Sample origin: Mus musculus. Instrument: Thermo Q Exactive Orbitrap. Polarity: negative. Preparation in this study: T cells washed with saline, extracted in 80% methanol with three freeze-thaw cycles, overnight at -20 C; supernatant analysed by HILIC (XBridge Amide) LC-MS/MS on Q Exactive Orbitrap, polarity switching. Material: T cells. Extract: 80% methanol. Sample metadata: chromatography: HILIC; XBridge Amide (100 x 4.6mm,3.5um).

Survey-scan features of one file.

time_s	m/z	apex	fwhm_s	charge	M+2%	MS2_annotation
734	225.0239	8.2e5	44	-	-
736	141.1923	2.3e6	16	1	-
736	335.0336	6.2e5	43	-	-
736	373.0109	5.6e5	38	-	-
737	140.9706	9.5e5	7	-	-
737	509.0213	8.8e5	39	1	-
737	198.0747	6.2e5	53	-	-
739	141.0116	2.7e6	26	-	-
739	427.0189	1.6e6	43	-	-
739	141.0621	1.1e6	21	-	-
739	492.9901	8.3e5	43	-	-
739	141.0292	4.7e5	30	-	-
742	60.0170	2.1e6	10	-	-
742	140.8407	1.9e6	20	-	-
742	615.9978	4.9e5	31	2	-
744	141.0169	3.7e8	53	1	1
744	124.0016	1.3e6	51	-	-
744	127.9966	1.2e6	48	-	-
744	212.0904	1.2e6	53	-	-
744	821.0071	9.2e5	31	1	-
744	410.9876	8.9e5	43	1	-
744	209.0044	7.4e5	48	-	-
744	223.0313	5.5e5	48	-	-
744	362.9816	5.2e5	39	-	-
746	223.0199	7.5e7	46	1	-
746	305.0231	6.1e7	41	1	2
746	387.0263	3.5e7	38	1	2
746	469.0293	1.9e7	31	1	3
746	551.0314	1.2e7	31	1	5
746	633.0378	6.6e6	30	1	4
746	715.0422	4.0e6	26	1	4
746	345.0158	3.0e6	46	1	-
746	797.0465	2.0e6	25	1	-
746	574.9944	1.5e6	36	1	-
746	656.9987	1.3e6	33	-	-
746	739.0029	1.3e6	30	1	-
746	291.0072	8.9e5	39	1	-
746	141.0602	6.2e5	16	-	-
746	645.0181	4.8e5	25	-	-
746	686.0221	4.7e5	25	2	-
747	141.0357	5.9e5	15	-	-
747	879.0510	5.4e5	26	1	-
749	141.0116	2.8e6	28	-	-
754	141.0215	1.7e6	53	-	-
755	181.0095	2.0e6	58	-	-
757	89.0246	2.5e7	7	-	-
757	179.0381	1.3e6	8	-	-
759	99.0063	9.4e5	71	-	-
762	60.0170	2.1e6	37	-	-
765	527.9698	9.4e5	29	1	3
765	88.0406	8.5e5	14	-	-
769	89.0247	2.5e7	7	-	-
771	61.0179	8.6e5	298	-	-
772	89.0246	2.9e7	10	-	-
777	92.0346	4.3e5	21	-	-
783	263.4750	7.4e5	19	2	-
784	505.9881	3.6e6	33	1	3
784	293.4856	7.7e5	32	2	-
786	88.0407	8.6e5	78	-	-
786	74.0248	7.3e5	44	1	-
788	89.0246	3.0e7	14	1	-
788	426.0223	6.9e5	38	1	3
789	129.0558	2.6e6	22	-	-
789	131.0713	2.3e6	29	-	-
795	60.0170	1.8e6	9	-	-
795	121.0295	1.2e6	7	-	-
796	482.9611	1.9e6	17	1	4
796	402.9951	7.1e5	17	1	3	Uridine 5'-diphosphate, C9H14N2O12P2 [M-H]-
796	281.9720	4.9e5	17	-	-
796	78.9592	4.8e5	22	-	-
800	114.0560	6.4e5	111	-	-	C5H8NO2-
800	92.0346	4.5e5	33	-	-
801	60.0170	1.8e6	14	-	-
803	121.0295	1.2e6	23	-	-
807	90.0278	1.1e6	12	-	-
808	96.9695	1.2e6	47	-	-
808	611.1475	9.1e5	19	1	-
810	60.0171	1.8e6	5	-	-
810	305.0685	7.6e5	19	2	-
815	89.0246	3.3e7	28	-	-
815	191.0197	2.3e6	16	1	1	Citric acid, C6H8O7 [M-H]-
815	60.0171	1.7e6	7	-	-
821	89.0247	3.3e7	9	-	-
821	131.0713	2.6e6	40	-	-
821	60.0170	1.7e6	12	-	-
821	133.0142	1.3e6	78	-	-	C4H5O5-
824	131.0906	1.7e6	23	-	-
824	74.0248	7.6e5	24	-	-
827	121.0295	1.2e6	26	-	-
829	89.0246	3.4e7	17	-	-
829	60.0171	1.7e6	10	-	-
829	87.0090	6.7e5	93	-	-
833	96.9696	1.2e6	103	-	-
834	128.0354	3.7e6	17	-	-
838	102.0196	5.3e5	23	-	-
841	89.0247	3.5e7	7	-	-
845	102.0196	5.4e5	23	-	-
847	131.0906	1.7e6	21	-	-
848	89.0246	3.6e7	21	-	-
848	129.0558	3.2e6	68	-	-
